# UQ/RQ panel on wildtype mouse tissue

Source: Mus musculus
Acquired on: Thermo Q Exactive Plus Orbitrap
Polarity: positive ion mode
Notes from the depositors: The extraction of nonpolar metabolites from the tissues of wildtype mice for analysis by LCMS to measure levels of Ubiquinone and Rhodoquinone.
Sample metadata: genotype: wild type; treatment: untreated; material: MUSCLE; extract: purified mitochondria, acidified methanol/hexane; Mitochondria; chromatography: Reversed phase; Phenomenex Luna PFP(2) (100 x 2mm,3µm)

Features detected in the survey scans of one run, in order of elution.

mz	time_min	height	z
885.771	6.19	3.0e4	-
879.684	6.19	2.6e4	-
837.704	6.19	2.0e4	1
853.668	6.19	1.6e4	-
886.787	6.19	1.5e4	-
858.768	6.20	5.1e4	1
884.780	6.20	5.1e4	-
714.587	6.20	2.8e4	-
832.756	6.20	2.6e4	-
905.692	6.20	2.6e4	-
865.671	6.20	2.6e4	-
833.749	6.20	2.1e4	-
864.699	6.21	3.1e4	-
811.695	6.21	1.9e4	-
881.716	6.22	4.0e4	-
806.740	6.22	1.7e4	1
680.610	6.22	1.5e4	-
751.527	6.23	2.0e4	-
886.677	6.24	2.2e4	-
732.722	6.24	1.9e4	1
693.465	6.24	1.8e4	-
978.844	6.24	1.5e4	-
941.786	6.25	2.4e4	-
728.585	6.25	1.6e4	-
942.778	6.25	1.6e4	-
706.509	6.25	1.4e4	-
976.830	6.26	2.2e4	-
727.583	6.26	1.7e4	-
906.700	6.26	1.6e4	-
684.568	6.26	1.5e4	-
974.813	6.26	1.5e4	-
764.563	6.26	1.2e4	-
742.621	6.27	2.4e4	1
811.691	6.27	1.8e4	-
987.701	6.27	1.8e4	-
936.849	6.27	1.8e4	1
613.552	6.27	1.8e4	-
677.485	6.27	1.6e4	-
973.743	6.27	1.2e4	-
793.593	6.28	1.9e4	-
